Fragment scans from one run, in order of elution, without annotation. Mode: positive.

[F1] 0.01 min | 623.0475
289.942 / 60, 331.953 / 51, 351.958 / 61, 393.969 / 118, 395.966 / 43, 413.975 / 103, 415.974 / 93, 455.988 / 149, 457.984 / 56, 475.995 / 200, 477.990 / 338, 540.006 / 999, 541.010 / 105, 558.018 / 306

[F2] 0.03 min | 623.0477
331.951 / 82, 351.958 / 58, 393.970 / 164, 413.975 / 118, 415.970 / 101, 455.985 / 156, 457.981 / 56, 475.994 / 197, 477.990 / 290, 540.006 / 999, 541.009 / 135, 558.014 / 271

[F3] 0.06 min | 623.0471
331.950 / 89, 351.959 / 72, 353.955 / 52, 393.970 / 151, 413.977 / 138, 415.968 / 125, 455.986 / 202, 457.979 / 50, 475.992 / 203, 477.989 / 421, 540.006 / 999, 541.007 / 129, 558.017 / 364

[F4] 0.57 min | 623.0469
331.952 / 102, 351.957 / 101, 393.970 / 187, 395.968 / 49, 413.974 / 110, 415.972 / 125, 455.988 / 153, 457.981 / 72, 475.991 / 149, 477.987 / 367, 478.991 / 50, 540.006 / 999, 541.008 / 125, 558.015 / 290

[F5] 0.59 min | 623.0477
269.935 / 62, 331.953 / 89, 351.960 / 83, 353.957 / 62, 393.969 / 176, 413.976 / 117, 415.972 / 147, 455.985 / 156, 475.994 / 206, 477.990 / 416, 478.990 / 56, 540.006 / 999, 541.006 / 108, 558.018 / 280

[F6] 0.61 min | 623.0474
289.941 / 47, 331.953 / 134, 351.960 / 76, 393.971 / 147, 413.978 / 108, 415.970 / 127, 455.987 / 188, 457.981 / 60, 475.992 / 197, 477.989 / 377, 478.992 / 49, 540.005 / 999, 541.007 / 115, 558.017 / 435

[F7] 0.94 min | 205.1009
91.054 / 303, 115.052 / 467, 116.054 / 67, 117.056 / 290, 118.064 / 999, 119.067 / 40, 130.064 / 260, 132.079 / 201, 142.064 / 216, 143.072 / 578, 144.078 / 133, 146.059 / 268, 159.089 / 49, 170.057 / 59

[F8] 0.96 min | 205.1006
91.053 / 389, 115.053 / 586, 116.056 / 123, 117.056 / 450, 118.064 / 999, 119.067 / 85, 128.050 / 68, 130.064 / 287, 132.080 / 278, 142.064 / 242, 143.072 / 519, 144.078 / 263, 146.058 / 217, 170.058 / 70

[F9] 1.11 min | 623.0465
289.942 / 46, 290.924 / 43, 331.954 / 100, 333.948 / 43, 393.967 / 135, 413.975 / 129, 415.969 / 79, 455.988 / 138, 475.994 / 156, 477.987 / 333, 478.990 / 46, 540.007 / 999, 541.005 / 74, 558.017 / 319

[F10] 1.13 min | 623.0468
290.927 / 67, 331.953 / 75, 351.958 / 71, 393.970 / 201, 413.974 / 106, 415.968 / 104, 455.990 / 153, 457.983 / 46, 475.993 / 136, 477.989 / 356, 540.006 / 999, 541.009 / 94, 558.015 / 290

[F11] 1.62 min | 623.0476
125.991 / 50, 289.943 / 71, 331.950 / 69, 351.964 / 53, 393.968 / 124, 413.979 / 91, 415.973 / 110, 455.985 / 178, 457.981 / 56, 475.993 / 171, 477.989 / 416, 540.005 / 999, 541.012 / 84, 558.019 / 271

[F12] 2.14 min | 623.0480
289.942 / 79, 331.948 / 61, 351.958 / 78, 393.969 / 213, 413.975 / 94, 415.971 / 112, 455.986 / 225, 475.993 / 162, 477.988 / 384, 478.989 / 76, 540.007 / 999, 541.009 / 94, 558.017 / 262, 602.019 / 76

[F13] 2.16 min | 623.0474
289.941 / 80, 331.953 / 61, 351.959 / 75, 373.962 / 63, 393.969 / 232, 395.971 / 58, 413.977 / 108, 415.970 / 149, 455.988 / 150, 475.992 / 186, 477.988 / 415, 540.005 / 999, 541.009 / 131, 558.016 / 274

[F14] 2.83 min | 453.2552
86.097 / 159, 120.079 / 999, 121.081 / 89, 175.119 / 67, 226.074 / 76, 233.162 / 637, 234.166 / 67, 261.156 / 261, 262.154 / 105, 301.111 / 61, 388.227 / 62, 443.221 / 67, 445.248 / 379, 446.249 / 92

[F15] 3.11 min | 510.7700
86.094 / 143, 120.080 / 82, 157.134 / 84, 175.084 / 114, 175.118 / 126, 235.106 / 999, 236.109 / 132, 263.102 / 741, 264.105 / 134, 376.187 / 241, 379.709 / 78, 388.238 / 84, 445.251 / 321, 446.257 / 80

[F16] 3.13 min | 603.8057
120.079 / 498, 284.086 / 394, 302.098 / 421, 403.161 / 534, 421.173 / 225, 431.154 / 410, 445.251 / 660, 446.252 / 223, 449.166 / 289, 534.262 / 193, 544.241 / 262, 562.252 / 260, 574.294 / 999, 575.296 / 196

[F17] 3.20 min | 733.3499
175.118 / 166, 187.071 / 237, 361.133 / 160, 389.130 / 408, 445.252 / 506, 446.150 / 148, 561.179 / 373, 574.294 / 476, 632.307 / 287, 644.012 / 515, 645.332 / 999, 646.331 / 200, 708.255 / 245, 724.329 / 233

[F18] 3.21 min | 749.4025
129.050 / 354, 233.164 / 442, 258.106 / 241, 261.158 / 999, 283.099 / 226, 332.193 / 405, 333.195 / 277, 400.181 / 278, 418.194 / 512, 433.243 / 227, 461.236 / 465, 489.232 / 557, 490.234 / 263, 575.282 / 267

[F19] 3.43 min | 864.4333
263.103 / 581, 314.169 / 246, 376.184 / 848, 418.192 / 907, 447.225 / 999, 489.229 / 924, 490.235 / 244, 576.268 / 943, 577.273 / 341, 602.312 / 356, 634.287 / 245, 690.314 / 313, 747.332 / 440, 847.403 / 250

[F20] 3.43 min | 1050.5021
418.196 / 446, 419.199 / 215, 489.230 / 999, 562.254 / 276, 602.313 / 271, 615.274 / 258, 633.292 / 665, 644.017 / 190, 744.321 / 310, 762.331 / 976, 763.340 / 329, 819.350 / 241, 876.380 / 289, 1032.458 / 293

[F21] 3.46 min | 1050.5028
489.229 / 990, 534.242 / 277, 544.257 / 999, 562.259 / 294, 615.297 / 298, 633.295 / 990, 745.303 / 259, 762.329 / 666, 763.313 / 424, 819.372 / 432, 876.379 / 692, 1015.473 / 311, 1033.461 / 541

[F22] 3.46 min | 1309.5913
602.335 / 555, 821.340 / 811, 892.368 / 749, 1018.539 / 409, 1021.414 / 804, 1022.406 / 999, 1136.449 / 423

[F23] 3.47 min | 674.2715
530.174 / 497, 616.752 / 582, 617.236 / 298, 624.722 / 999, 625.209 / 279

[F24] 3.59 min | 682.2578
120.081 / 999, 542.180 / 893, 615.703 / 628, 616.192 / 583, 622.026 / 955, 623.032 / 725, 638.708 / 539, 639.225 / 504, 673.249 / 796, 673.734 / 911

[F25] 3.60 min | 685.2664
295.103 / 62, 434.146 / 50, 542.194 / 48, 616.236 / 48, 622.041 / 66, 630.220 / 66, 630.718 / 57, 639.231 / 69, 673.748 / 133, 682.240 / 999, 682.410 / 50, 682.743 / 463, 683.242 / 186, 683.751 / 210

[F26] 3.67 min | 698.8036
120.079 / 680, 177.085 / 999, 178.089 / 85, 207.109 / 69, 235.108 / 115, 240.131 / 77, 324.153 / 255, 325.160 / 93, 382.169 / 74, 463.675 / 83, 497.198 / 99, 610.753 / 87, 611.242 / 132, 654.758 / 130

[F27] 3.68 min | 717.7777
120.079 / 400, 324.158 / 482, 382.172 / 384, 469.658 / 456, 470.162 / 497, 542.685 / 497, 584.203 / 379, 673.729 / 630, 674.241 / 405, 682.240 / 999, 682.749 / 815, 683.240 / 420, 708.748 / 753, 709.252 / 994

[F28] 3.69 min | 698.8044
90.056 / 103, 120.079 / 687, 177.085 / 999, 207.112 / 82, 235.106 / 156, 240.131 / 103, 306.141 / 71, 324.153 / 307, 382.171 / 116, 497.203 / 100, 498.180 / 79, 611.245 / 125, 644.009 / 72, 657.289 / 114

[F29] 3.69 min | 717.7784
120.079 / 597, 469.659 / 999, 527.672 / 396, 531.862 / 421, 560.914 / 370, 565.430 / 441, 577.404 / 486, 584.700 / 532, 585.194 / 797, 673.244 / 727, 682.243 / 584, 682.744 / 960, 683.249 / 558, 709.237 / 616

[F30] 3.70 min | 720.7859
120.078 / 40, 469.663 / 116, 470.161 / 41, 527.187 / 59, 561.681 / 39, 584.691 / 65, 639.567 / 36, 673.760 / 40, 682.239 / 62, 682.738 / 64, 717.762 / 590, 718.257 / 999, 718.763 / 582, 719.263 / 78

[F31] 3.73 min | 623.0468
289.941 / 63, 331.952 / 92, 351.961 / 49, 393.969 / 161, 413.976 / 122, 415.973 / 113, 455.987 / 123, 457.982 / 46, 475.993 / 165, 477.988 / 322, 478.988 / 61, 540.006 / 999, 541.012 / 130, 558.016 / 272

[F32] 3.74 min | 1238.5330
611.241 / 194, 740.285 / 798, 741.295 / 274, 742.297 / 192, 869.332 / 624, 870.328 / 203, 909.329 / 210, 926.353 / 431, 927.346 / 248, 1045.426 / 185, 1073.422 / 999, 1074.428 / 704, 1075.426 / 411, 1221.494 / 231

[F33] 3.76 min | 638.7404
120.080 / 780, 440.140 / 226, 448.146 / 346, 454.143 / 142, 542.187 / 247, 542.690 / 221, 556.187 / 158, 556.691 / 222, 565.188 / 999, 565.693 / 828, 566.190 / 179, 629.725 / 159, 630.209 / 288, 630.711 / 273

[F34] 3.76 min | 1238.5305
611.239 / 157, 628.261 / 174, 740.283 / 593, 741.284 / 331, 852.299 / 163, 869.327 / 678, 870.334 / 303, 926.345 / 468, 927.347 / 152, 1046.430 / 169, 1073.420 / 999, 1074.424 / 877, 1075.434 / 219, 1221.483 / 297

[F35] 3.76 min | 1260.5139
644.008 / 999, 880.475 / 164

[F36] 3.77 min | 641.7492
120.080 / 100, 440.152 / 52, 482.657 / 83, 557.196 / 42, 565.191 / 209, 565.695 / 138, 566.199 / 44, 566.694 / 41, 602.020 / 100, 630.215 / 53, 638.724 / 999, 639.230 / 535, 639.725 / 337, 640.226 / 139

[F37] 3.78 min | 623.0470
120.079 / 60, 289.945 / 66, 331.953 / 91, 351.960 / 65, 393.972 / 176, 413.976 / 89, 415.970 / 125, 455.989 / 116, 457.977 / 48, 475.992 / 181, 477.989 / 311, 540.005 / 999, 541.011 / 149, 558.016 / 251

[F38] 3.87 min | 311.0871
65.038 / 64, 92.048 / 411, 108.043 / 668, 127.049 / 70, 141.052 / 103, 154.059 / 191, 155.067 / 63, 156.010 / 268, 156.075 / 999, 157.078 / 77, 173.057 / 129, 218.022 / 73, 230.077 / 47, 245.102 / 65

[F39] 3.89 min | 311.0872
65.038 / 69, 92.048 / 512, 93.054 / 52, 108.043 / 769, 109.046 / 57, 127.049 / 59, 141.052 / 116, 154.060 / 192, 155.067 / 49, 156.010 / 205, 156.075 / 999, 157.078 / 61, 173.057 / 130, 218.022 / 50

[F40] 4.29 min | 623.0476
289.938 / 64, 331.956 / 107, 351.960 / 55, 393.968 / 110, 413.974 / 131, 415.971 / 167, 455.986 / 141, 475.994 / 242, 477.989 / 373, 496.005 / 50, 540.007 / 999, 541.013 / 93, 558.017 / 349, 559.018 / 52

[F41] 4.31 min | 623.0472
269.939 / 62, 289.939 / 49, 331.953 / 93, 351.964 / 58, 393.970 / 148, 413.979 / 94, 415.973 / 149, 455.988 / 135, 457.987 / 52, 475.994 / 185, 477.989 / 350, 540.007 / 999, 541.005 / 127, 558.019 / 312

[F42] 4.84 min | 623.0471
289.943 / 60, 331.954 / 75, 351.958 / 60, 393.969 / 189, 413.974 / 115, 415.971 / 131, 455.985 / 201, 457.983 / 67, 475.992 / 153, 477.988 / 391, 478.987 / 66, 540.006 / 999, 541.008 / 113, 558.018 / 328

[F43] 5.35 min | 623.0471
291.936 / 43, 331.953 / 83, 351.956 / 51, 393.969 / 167, 413.977 / 121, 415.973 / 137, 455.989 / 206, 457.983 / 59, 475.992 / 161, 477.988 / 339, 540.005 / 999, 541.010 / 142, 558.016 / 328

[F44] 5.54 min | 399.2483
246.919 / 237, 252.953 / 249, 379.314 / 291, 399.244 / 999

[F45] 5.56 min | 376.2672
125.070 / 166, 208.143 / 259, 209.128 / 633, 218.127 / 383, 219.112 / 154, 260.151 / 75, 274.191 / 78, 275.174 / 495, 276.177 / 84, 292.200 / 947, 293.185 / 548, 302.186 / 999, 303.187 / 203, 343.226 / 104

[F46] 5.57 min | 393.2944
209.127 / 74, 218.940 / 49, 292.199 / 110, 293.181 / 80, 294.182 / 46, 302.187 / 215, 376.259 / 999, 377.263 / 281

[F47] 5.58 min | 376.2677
125.069 / 188, 126.054 / 101, 208.143 / 279, 209.128 / 789, 210.130 / 105, 218.127 / 315, 219.111 / 127, 275.174 / 554, 276.176 / 103, 292.201 / 999, 293.189 / 462, 302.184 / 980, 303.190 / 134, 358.246 / 109

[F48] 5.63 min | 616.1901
220.940 / 166, 353.956 / 164, 383.171 / 172, 396.960 / 146, 413.973 / 149, 415.966 / 232, 475.991 / 174, 477.985 / 300, 528.964 / 260, 540.010 / 999, 557.176 / 217, 558.019 / 500, 612.955 / 144

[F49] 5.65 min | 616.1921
331.946 / 173, 393.970 / 274, 415.975 / 210, 455.986 / 582, 477.982 / 516, 539.961 / 145, 540.006 / 999, 557.162 / 343, 558.021 / 359, 613.890 / 168

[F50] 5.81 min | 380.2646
79.054 / 97, 81.057 / 69, 82.064 / 222, 94.062 / 64, 95.067 / 45, 95.088 / 34, 96.080 / 88, 105.071 / 52, 146.996 / 34, 221.082 / 34, 262.248 / 89, 263.254 / 41, 264.268 / 999, 265.272 / 250

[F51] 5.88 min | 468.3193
86.095 / 151, 104.106 / 298, 105.108 / 33, 124.997 / 103, 166.062 / 32, 184.072 / 999, 185.075 / 84, 285.246 / 44, 450.304 / 31

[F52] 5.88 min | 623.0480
289.941 / 59, 290.930 / 69, 331.954 / 76, 373.958 / 59, 393.972 / 171, 413.974 / 95, 415.973 / 77, 455.986 / 218, 475.990 / 164, 477.989 / 278, 478.988 / 61, 540.007 / 999, 541.007 / 115, 558.019 / 289

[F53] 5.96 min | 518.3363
86.096 / 195, 104.105 / 192, 105.108 / 30, 124.996 / 57, 184.071 / 999, 185.077 / 41, 451.002 / 29, 500.308 / 48

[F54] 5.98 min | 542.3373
86.097 / 86, 104.106 / 294, 124.998 / 54, 166.061 / 23, 184.071 / 999, 185.073 / 48, 186.074 / 22, 335.257 / 30, 481.228 / 75, 505.207 / 47, 524.311 / 46, 540.302 / 24

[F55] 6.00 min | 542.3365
86.095 / 100, 104.106 / 351, 105.108 / 26, 124.997 / 95, 166.063 / 21, 184.072 / 999, 185.076 / 49, 481.230 / 32, 524.316 / 40, 525.316 / 32

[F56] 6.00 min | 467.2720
125.093 / 758, 241.936 / 714, 279.155 / 999

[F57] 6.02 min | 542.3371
86.093 / 62, 90.976 / 40, 104.105 / 446, 105.110 / 36, 124.996 / 78, 146.977 / 37, 177.976 / 32, 184.073 / 999, 185.078 / 81, 258.109 / 39, 378.184 / 34, 481.232 / 74, 524.318 / 43

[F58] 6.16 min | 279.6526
86.095 / 353, 104.105 / 277, 110.974 / 112, 112.989 / 534, 124.998 / 742, 136.928 / 247, 162.945 / 320, 166.061 / 252, 180.956 / 273, 181.024 / 350, 184.071 / 999, 185.074 / 106, 192.955 / 102, 240.098 / 350

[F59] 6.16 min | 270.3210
58.064 / 71, 81.068 / 90, 85.100 / 72, 100.112 / 87, 102.128 / 128, 118.920 / 155, 124.996 / 108, 136.931 / 124, 184.202 / 160, 186.220 / 999, 187.222 / 232, 226.969 / 74

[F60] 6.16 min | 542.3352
86.095 / 108, 95.084 / 97, 104.104 / 78, 107.083 / 24, 121.102 / 30, 146.980 / 999, 184.073 / 232, 206.054 / 24, 245.226 / 22, 337.273 / 675, 338.276 / 208, 359.256 / 100, 483.245 / 442, 484.251 / 135

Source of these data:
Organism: Homo sapiens
MS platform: maXis
Sample: clinical group: inflammatory bowel disease; material: blood serum
Title: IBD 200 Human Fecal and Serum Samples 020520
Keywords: human, fecal, IBD
